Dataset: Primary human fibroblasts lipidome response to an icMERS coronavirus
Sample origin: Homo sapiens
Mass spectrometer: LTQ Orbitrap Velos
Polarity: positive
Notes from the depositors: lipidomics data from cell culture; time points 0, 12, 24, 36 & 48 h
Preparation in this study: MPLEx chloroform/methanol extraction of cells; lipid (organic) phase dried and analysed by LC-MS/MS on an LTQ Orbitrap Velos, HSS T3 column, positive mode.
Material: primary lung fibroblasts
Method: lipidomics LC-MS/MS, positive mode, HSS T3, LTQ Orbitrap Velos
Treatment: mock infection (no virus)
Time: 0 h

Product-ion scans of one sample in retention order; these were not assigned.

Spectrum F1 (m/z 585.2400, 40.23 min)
# MZ;rel_int
568.195;999
211.135;253
340.066;159
566.899;59
565.943;21
529.479;15
525.436;11
549.396;10

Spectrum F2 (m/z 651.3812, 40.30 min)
# MZ;rel_int
539.255;999
483.193;290
595.318;128
511.225;58
455.161;42
389.149;38
427.131;36
399.098;14
407.160;11
184.075;10

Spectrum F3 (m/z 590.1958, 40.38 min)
# MZ;rel_int
573.526;999
572.561;400
571.488;348
530.491;238
529.605;148
528.607;131
553.992;123
485.579;121
447.342;116
547.979;103
473.362;102
526.540;100
509.392;83
556.274;83
505.160;79
531.636;76
366.257;71
532.792;70

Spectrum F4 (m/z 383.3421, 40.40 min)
# MZ;rel_int
365.356;999
341.412;391
323.163;338
311.370;257
270.255;169
327.263;139
366.298;126
324.261;124
295.261;118
243.274;110
281.259;109
347.408;104
154.851;95
137.152;87
109.128;82
321.350;80
325.142;78
241.292;75

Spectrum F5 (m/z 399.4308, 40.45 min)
# MZ;rel_int
299.180;999
255.199;549
381.416;412
199.104;179
231.171;133
129.043;120
273.241;116
343.281;90
338.896;84
353.308;76
313.931;54
300.282;48
354.358;46
340.669;41
355.394;34
315.349;33
135.039;30
261.230;28

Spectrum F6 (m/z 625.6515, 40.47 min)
# MZ;rel_int
313.329;999
312.326;529
314.332;509
219.886;48
564.116;47
408.720;45
324.322;44
325.396;43
140.035;40
178.027;40
101.948;40
326.006;37

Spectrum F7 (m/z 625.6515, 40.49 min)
# MZ;rel_int
313.365;999
312.375;525
314.381;504
607.444;55
608.571;36
567.553;23
541.076;13
424.101;12
569.522;11

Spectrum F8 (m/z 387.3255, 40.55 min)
# MZ;rel_int
201.100;999
331.159;123
173.057;96
219.180;71
202.058;57
368.916;19
243.232;16
332.308;14
203.150;12
345.378;11
149.112;11
135.022;11

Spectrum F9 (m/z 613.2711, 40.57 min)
# MZ;rel_int
595.529;999
358.113;263
589.108;220
357.205;216
578.192;129
596.386;124
553.358;124
493.433;122
356.057;121
481.498;118
272.715;115
594.335;99
329.288;92
599.937;92
512.691;89
314.855;82
495.462;81
298.308;78

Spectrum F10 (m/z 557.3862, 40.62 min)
# MZ;rel_int
539.428;999
540.528;631
497.305;262
499.337;237
472.232;213
501.394;159
481.278;116
416.024;115
498.183;89
324.321;88
455.721;71
505.473;67
512.456;65
183.086;63
427.325;62
520.693;62
341.254;58
360.293;58

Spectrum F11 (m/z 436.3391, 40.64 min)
# MZ;rel_int
391.271;999
324.301;131
419.407;92
418.397;86
390.062;28
325.231;23
375.425;18
400.731;13
264.307;13
381.361;13
313.242;12
378.340;11

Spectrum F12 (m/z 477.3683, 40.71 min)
# MZ;rel_int
459.521;999
460.453;491
419.427;228
102.128;158
421.491;124
432.489;119
431.452;114
393.160;102
322.335;80
442.482;76
418.688;74
469.101;68
403.302;60
323.378;58
291.343;56
311.304;54
433.660;53
351.391;51

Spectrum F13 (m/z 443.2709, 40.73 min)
# MZ;rel_int
387.267;999
388.284;90
425.494;78
331.305;33
426.407;22
385.222;18
434.176;17
303.275;16
401.436;14
358.340;14
380.369;13
255.244;11

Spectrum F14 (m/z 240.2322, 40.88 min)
# MZ;rel_int
222.235;999
181.184;956
223.159;651
194.243;542
207.232;452
100.120;426
195.227;348
204.230;290
180.046;266
150.100;201
199.068;183
101.044;169
153.166;154
138.096;146
136.084;143
175.196;130
166.162;112
169.197;109

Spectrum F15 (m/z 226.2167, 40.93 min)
# MZ;rel_int
208.179;999
166.124;774
86.104;563
72.090;557
141.060;323
122.990;278
164.166;240
209.221;228
183.224;210
137.893;167
108.123;149
152.144;149
84.105;145
150.117;122
133.071;114
140.110;112
136.109;105
97.096;88

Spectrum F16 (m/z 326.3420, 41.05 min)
# MZ;rel_int
250.944;999
266.307;497
267.237;290
309.284;232
290.294;201
256.304;190
242.268;165
247.264;125
270.339;122
195.174;115
268.291;107
214.146;95
174.843;95
171.095;95
180.153;87
210.193;83
239.168;82
143.009;69

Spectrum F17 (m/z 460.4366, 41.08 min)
# MZ;rel_int
130.978;999
404.369;321
442.517;306
443.482;251
113.094;205
155.193;99
452.020;92
415.495;83
383.442;81
424.476;72
401.443;55
139.159;51
125.120;50
425.470;49
387.384;48
319.381;47
123.058;45
389.441;41

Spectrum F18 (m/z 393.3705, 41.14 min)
# MZ;rel_int
375.342;999
376.269;706
281.256;214
357.324;205
148.984;180
280.111;152
151.048;145
335.366;133
279.279;112
347.371;101
149.972;101
179.130;96
166.852;96
123.102;96
165.165;91
317.378;87
309.263;71
262.245;62

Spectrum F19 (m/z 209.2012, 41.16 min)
# MZ;rel_int
191.183;999
167.203;351
149.041;250
151.070;204
182.232;171
192.135;160
139.099;151
135.048;133
103.088;122
168.151;93
111.125;92
124.096;88
81.081;86
194.056;53
173.139;49
136.181;43
133.851;38
206.191;36

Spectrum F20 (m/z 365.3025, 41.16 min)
# MZ;rel_int
365.307;999
109.101;72
347.330;69
95.085;59
123.117;56
113.060;40
137.132;39
167.897;30
145.880;28
159.975;26
120.008;23

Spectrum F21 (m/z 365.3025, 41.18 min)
# MZ;rel_int
347.371;999
307.383;137
281.187;134
305.373;117
348.381;104
137.072;95
309.350;95
175.143;79
123.109;77
279.726;75
85.096;74
336.010;66
163.035;55
155.097;53
239.241;50
197.189;46
253.242;42
177.071;40

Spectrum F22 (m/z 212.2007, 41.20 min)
# MZ;rel_int
194.181;999
152.129;771
72.068;610
86.064;353
153.153;343
195.205;341
169.968;216
126.044;205
154.083;191
150.033;144
155.166;118
148.144;110
141.012;109
177.216;101
99.096;93
169.098;78
58.036;64
138.156;62

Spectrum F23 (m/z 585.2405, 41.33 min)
# MZ;rel_int
568.413;999
567.589;507
211.250;421
340.061;149
566.644;141
500.386;107
529.434;99
527.537;95
475.663;81
499.673;80
221.241;78
485.443;71
341.277;67
513.505;61
501.491;61
381.322;58
448.213;51
344.973;50

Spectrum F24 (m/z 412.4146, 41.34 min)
# MZ;rel_int
301.141;999
412.415;773
189.016;345
171.005;142
352.390;105
128.953;71
352.262;69
394.403;65
324.324;64
341.292;43
333.884;42
185.777;38
369.138;36
110.974;31
147.014;31

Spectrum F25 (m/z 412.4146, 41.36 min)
# MZ;rel_int
301.149;999
395.455;850
394.437;836
352.426;429
356.352;134
354.295;109
377.324;86
346.419;69
171.037;65
353.316;64
298.127;62
364.724;48
376.294;47
383.398;45
193.219;45
403.757;42
338.277;41
373.246;40

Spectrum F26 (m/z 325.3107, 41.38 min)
# MZ;rel_int
307.228;999
289.335;199
227.259;83
269.311;72
213.152;69
308.146;66
199.169;63
255.164;48
267.186;46
219.105;43
265.107;43
171.148;39
283.329;35
267.910;33
97.059;29
223.132;26
167.191;26
240.191;26

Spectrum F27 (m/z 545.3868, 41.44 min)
# MZ;rel_int
527.519;999
500.483;967
528.508;293
489.551;231
487.308;194
457.549;140
499.525;119
481.384;95
485.510;89
459.313;85
441.428;75
445.256;70
418.313;65
387.300;64
529.168;63
346.430;55
409.930;54
508.930;53

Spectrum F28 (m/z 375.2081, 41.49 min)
# MZ;rel_int
319.210;999
320.240;143
358.932;65
263.217;30
317.335;19
123.114;14
135.130;12
207.215;12

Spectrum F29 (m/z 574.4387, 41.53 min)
# MZ;rel_int
556.624;999
487.486;537
529.453;409
557.506;337
555.772;299
516.375;245
500.500;243
462.533;232
489.454;221
530.499;192
558.456;180
514.672;173
538.701;170
517.397;165
513.894;138
458.336;122
349.356;119
537.702;114

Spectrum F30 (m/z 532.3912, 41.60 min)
# MZ;rel_int
431.270;999
375.208;684
487.333;489
319.144;19

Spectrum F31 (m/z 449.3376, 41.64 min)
# MZ;rel_int
431.463;999
337.387;78
432.339;62
404.409;61
376.458;54
389.467;51
167.091;50
383.749;46
407.439;39
394.476;37
363.939;37
137.025;35
319.313;35
193.144;32
305.273;32
433.343;31
347.359;31
419.686;30

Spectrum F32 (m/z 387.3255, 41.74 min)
# MZ;rel_int
201.094;999
219.163;136
369.454;135
243.212;108
173.159;101
217.236;51
331.257;30
203.152;29
187.169;21
351.356;21
257.238;20
370.423;20
202.036;19
261.269;18
329.222;17
189.096;14
275.289;14
229.179;12

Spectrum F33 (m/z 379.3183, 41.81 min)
# MZ;rel_int
361.385;999
362.380;144
281.261;139
323.322;117
225.203;101
123.017;90
253.293;85
295.321;76
151.093;74
249.300;71
321.331;68
343.389;68
352.418;59
136.991;59
239.252;55
111.049;51
207.146;50
193.145;49

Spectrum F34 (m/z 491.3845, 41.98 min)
# MZ;rel_int
473.561;999
431.471;224
433.439;196
178.973;113
455.678;101
474.551;82
449.526;59
417.409;56
239.226;54
138.007;50
178.168;47
401.411;45
407.275;45
472.203;40
447.368;37
349.433;36
483.357;35
155.108;35

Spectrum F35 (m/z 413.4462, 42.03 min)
# MZ;rel_int
302.143;999
301.140;382
190.020;179
128.953;162
317.194;140
336.071;136
157.880;133
258.953;120
170.219;114

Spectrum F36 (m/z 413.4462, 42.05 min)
# MZ;rel_int
396.451;999
397.469;727
358.412;233
355.398;181
302.206;146
354.184;144
329.135;138
340.232;131
371.411;127
357.299;123
398.461;108
379.437;94
380.360;94
368.256;88
301.340;88
356.303;79
329.978;76
297.177;76

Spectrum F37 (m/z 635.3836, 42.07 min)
# MZ;rel_int
579.350;999
457.311;268
513.332;105
523.290;58
401.250;33
618.489;17
617.502;15

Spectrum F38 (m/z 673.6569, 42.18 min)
# MZ;rel_int
184.073;999
348.323;163
215.106;119
128.953;49
497.552;38
120.084;35
521.244;34
648.205;34
464.447;32
474.419;32
254.895;32
382.809;31
329.774;31
478.936;29
422.406;28

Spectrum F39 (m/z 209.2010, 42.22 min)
# MZ;rel_int
191.148;999
182.140;338
148.980;243
168.091;230
139.141;186
167.073;107
181.230;101
103.097;96
92.866;77
123.018;73
151.077;73
99.070;73
163.024;67
138.000;65
113.938;40
100.080;35
88.936;32
135.073;29

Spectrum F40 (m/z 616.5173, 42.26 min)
# MZ;rel_int
599.637;999
598.578;479
558.651;312
556.595;268
531.212;257
607.790;226
571.217;196
540.225;177
265.182;151
560.356;149
343.361;141
557.449;139
543.244;129
519.208;127
553.694;123
559.668;121
581.633;120
580.865;119

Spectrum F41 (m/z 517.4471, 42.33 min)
# MZ;rel_int
405.351;999
363.358;184
502.466;108
445.426;46
499.419;33
406.386;27
251.180;19
503.444;17
461.439;12

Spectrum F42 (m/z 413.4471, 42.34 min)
# MZ;rel_int
301.141;999
189.016;158
302.144;119
171.005;94
128.954;34
395.374;31
328.835;24
242.267;21
292.940;21
331.244;21
112.033;20
206.162;19
225.787;18

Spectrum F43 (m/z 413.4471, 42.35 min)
# MZ;rel_int
301.217;999
395.434;851
302.224;125
189.102;94
368.683;87
355.341;75
170.986;70
255.217;67
353.337;67
329.281;58
354.273;58
372.032;56
259.216;56
287.301;52
366.437;51
371.292;46
327.153;39
291.348;34

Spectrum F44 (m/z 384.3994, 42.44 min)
# MZ;rel_int
366.373;999
310.310;234
323.331;32
128.953;12
198.186;12
226.217;10

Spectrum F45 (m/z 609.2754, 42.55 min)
# MZ;rel_int
371.161;999
355.128;191
591.561;144
592.560;54
335.276;48
551.621;46
565.086;40
566.077;38
546.722;37
549.655;32
354.389;32
590.640;28
524.225;27
577.081;23
537.489;22
497.449;19
501.763;19
371.977;18

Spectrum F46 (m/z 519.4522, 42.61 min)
# MZ;rel_int
407.386;999
406.419;783
504.534;225
365.353;161
364.448;150
501.488;145
405.363;101
447.542;76
363.389;39
503.531;31
252.269;28
510.800;25
463.471;24
251.226;21
474.442;19
446.512;18
502.559;18
408.350;17

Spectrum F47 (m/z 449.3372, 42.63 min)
# MZ;rel_int
431.430;999
393.262;215
389.360;179
432.411;170
391.455;102
376.717;101
433.211;83
413.430;76
404.360;59
403.495;59
383.455;57
189.101;54
407.276;53
145.086;50
233.279;46
167.031;45
347.761;44
195.213;44

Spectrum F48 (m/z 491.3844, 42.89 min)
# MZ;rel_int
473.459;999
431.440;93
483.201;91
474.423;89
417.513;55
379.363;55
123.082;50
482.249;50
401.484;45
455.661;45
305.323;41
223.250;41
463.394;41
435.434;40
449.411;39
270.275;38
392.468;30
348.375;29

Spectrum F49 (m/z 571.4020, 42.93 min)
# MZ;rel_int
553.577;999
563.421;492
554.533;452
552.569;385
526.641;258
511.155;231
513.392;223
527.887;220
514.311;208
371.305;117
487.099;112
275.150;102
537.872;95
519.615;93
453.497;91
349.287;87
267.112;85
341.337;85

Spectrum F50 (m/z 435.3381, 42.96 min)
# MZ;rel_int
391.322;999
418.431;137
419.360;130
390.697;77
376.320;23
381.430;23
350.731;21
392.190;21
389.477;16
324.306;15
352.145;15
141.158;14
109.092;13
393.267;13
210.868;13

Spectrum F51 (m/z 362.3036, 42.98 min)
# MZ;rel_int
362.306;999
133.083;46
328.932;44
234.215;42
342.236;40
323.309;40
124.050;40
189.992;40
182.993;37
98.965;37
172.181;35

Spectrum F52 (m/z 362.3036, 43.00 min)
# MZ;rel_int
344.353;999
280.223;309
276.964;215
270.291;193
122.967;186
288.242;180
307.223;172
319.174;160
326.229;145
195.043;120
354.268;115
178.173;97
278.159;91
141.182;81
153.166;78
321.352;78
320.681;75
248.268;64

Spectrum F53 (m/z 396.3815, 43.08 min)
# MZ;rel_int
378.448;999
379.426;293
129.018;133
111.059;82
368.373;21
311.056;17
322.339;14
226.224;11
326.398;11

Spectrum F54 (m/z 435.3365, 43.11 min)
# MZ;rel_int
417.495;999
377.357;610
322.932;352
291.260;251
127.101;226
141.087;191
142.151;179
324.838;164
309.249;155
416.458;150
277.227;143
276.205;140
85.110;137
275.255;134
393.442;125
307.263;120
128.101;100
294.221;83

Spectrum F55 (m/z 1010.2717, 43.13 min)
# MZ;rel_int
636.341;999
654.365;740
340.059;118
993.545;74
992.530;62
618.363;44
950.764;34
496.366;30
279.322;29
656.450;26
552.362;23
837.982;23
655.545;23
485.263;20
925.722;19
1001.883;18
768.818;18
590.578;18

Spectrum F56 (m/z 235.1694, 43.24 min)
# MZ;rel_int
118.112;999
179.095;249
217.213;195
193.145;111
189.136;100
199.101;79
175.012;68
159.004;67
83.069;60
95.048;58
131.108;52
109.120;43
134.951;42
218.149;40
152.066;35
113.023;31
127.046;26
162.996;24

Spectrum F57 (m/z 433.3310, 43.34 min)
# MZ;rel_int
289.056;999
275.050;787
141.031;750
127.042;688
85.040;419
307.164;303
293.123;292
99.036;181
148.939;68
415.407;58
320.938;40
322.963;27
273.136;21
83.070;19
167.024;18
349.283;17
416.316;17
286.736;14

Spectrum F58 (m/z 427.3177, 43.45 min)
# MZ;rel_int
269.197;999
217.086;540
307.259;487
409.392;384
315.263;346
287.221;202
185.087;132
410.379;96
381.125;94
353.341;91
111.111;88
128.997;88
189.076;83
418.726;78
307.910;62
297.259;58
369.252;37
367.289;36

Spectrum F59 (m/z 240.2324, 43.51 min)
# MZ;rel_int
181.134;999
222.242;469
223.230;453
180.157;299
86.117;125
204.242;123
74.056;103
151.167;93
205.156;90
141.069;87
149.994;71
136.100;70
167.152;65
153.972;62
233.050;58
133.096;55
176.179;54
156.136;52

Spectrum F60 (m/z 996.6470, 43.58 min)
# MZ;rel_int
978.699;999
834.960;461
856.660;434
492.601;404
881.565;390
873.547;266
816.711;265
808.805;235
937.855;210
911.558;199
909.497;193
889.761;184
939.339;181
741.551;174
952.566;162
402.993;157
969.671;155
813.856;149

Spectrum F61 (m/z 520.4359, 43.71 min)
# MZ;rel_int
503.406;999
502.531;772
462.411;174
461.321;168
474.507;167
460.493;167
435.254;154
511.759;108
475.576;100
436.008;100
485.329;97
463.285;77
260.227;66
476.537;66
457.521;64
470.710;64
488.436;61
128.922;59

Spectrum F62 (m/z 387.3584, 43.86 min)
# MZ;rel_int
122.096;999
128.953;103
177.090;96
149.060;82
105.061;66
106.051;66
334.106;59
123.099;59
207.155;57
101.862;56
383.004;56
229.758;55
248.025;54
236.287;53
250.849;53
187.775;53
139.034;52
129.111;47

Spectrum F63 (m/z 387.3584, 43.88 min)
# MZ;rel_int
371.406;999
372.253;88
303.118;76
303.968;56
277.268;44
120.916;44
344.126;44
142.142;41
201.183;40
282.355;39
190.182;38
328.204;37
123.111;34
238.205;30
352.363;30
259.239;29
310.179;28
353.106;28

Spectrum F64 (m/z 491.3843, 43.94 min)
# MZ;rel_int
473.402;999
431.337;303
433.444;139
482.828;125
474.328;122
446.417;103
463.462;96
455.536;91
445.365;77
406.205;76
435.426;64
378.430;63
349.382;61
321.345;60
221.185;58
447.107;52
379.348;42
449.530;42

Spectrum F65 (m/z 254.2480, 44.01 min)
# MZ;rel_int
237.199;999
212.089;390
196.109;362
197.173;356
194.229;328
193.198;239
129.050;201
184.152;186
140.153;183
180.202;174
198.228;152
213.100;151
219.271;120
167.084;115
154.131;97
183.104;95
175.852;90
181.194;87

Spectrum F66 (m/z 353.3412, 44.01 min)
# MZ;rel_int
335.331;999
95.085;437
109.101;336
97.101;188
123.117;165
149.132;162
111.117;161
111.080;160
135.117;154
121.101;128
128.953;121
107.086;103
97.065;95
335.673;51
196.184;48
158.807;47
113.932;47
323.118;47

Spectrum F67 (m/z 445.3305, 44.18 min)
# MZ;rel_int
429.225;999
307.134;752
427.427;393
139.096;379
289.231;347
141.154;222
287.249;148
436.976;140
305.230;127
428.394;85
149.024;66
85.102;65
99.047;64
387.413;57
323.256;53
401.332;51
360.176;49
166.875;47

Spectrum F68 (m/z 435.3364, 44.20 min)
# MZ;rel_int
417.398;999
323.030;321
377.466;294
291.229;172
277.118;169
127.012;159
276.103;147
141.184;133
290.230;110
418.484;102
142.165;94
379.423;83
309.237;82
128.044;77
153.124;76
85.047;67
295.212;63
179.110;61

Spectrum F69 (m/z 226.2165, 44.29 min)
# MZ;rel_int
208.210;999
167.153;694
166.164;552
138.090;397
136.092;322
209.132;310
180.121;228
194.129;205
141.123;188
168.099;182
123.054;180
100.102;168
155.039;163
193.194;131
128.917;120
148.170;92
185.041;83
194.773;70

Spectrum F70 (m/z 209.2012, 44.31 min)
# MZ;rel_int
191.212;999
182.215;387
150.097;301
163.104;228
153.107;162
168.023;146
153.935;144
139.083;124
165.084;122
149.190;119
167.064;117
181.104;115
136.989;111
122.972;89
99.001;87
136.079;83
152.078;78
128.830;77

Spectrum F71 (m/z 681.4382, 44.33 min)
# MZ;rel_int
663.522;999
623.263;687
621.321;558
664.501;558
673.284;512
509.462;382
595.935;304
454.268;295
637.095;283
540.547;278
600.628;275
638.160;253
639.685;251
646.934;225
420.897;224
558.632;222
521.424;210
610.601;207

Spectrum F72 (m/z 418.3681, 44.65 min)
# MZ;rel_int
401.319;999
400.396;562
149.131;161
347.200;72
243.177;59
402.224;59
97.094;57
334.160;52
122.062;51
289.145;50
345.294;49
331.192;47
261.264;41

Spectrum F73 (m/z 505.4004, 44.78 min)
# MZ;rel_int
487.481;999
445.414;158
488.486;153
448.438;119
417.381;111
496.474;102
469.569;88
447.379;77
459.535;65
415.382;63
419.892;56
199.213;46
193.144;42
217.255;42
165.110;39
123.137;38
446.365;37
430.440;35

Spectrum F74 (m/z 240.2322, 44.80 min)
# MZ;rel_int
222.239;999
86.073;590
195.214;492
223.141;416
181.061;372
180.171;320
123.137;216
156.121;215
150.128;191
198.121;152
194.166;144
212.073;142
167.191;116
182.125;116
141.091;101
213.087;98
155.180;96
96.060;82
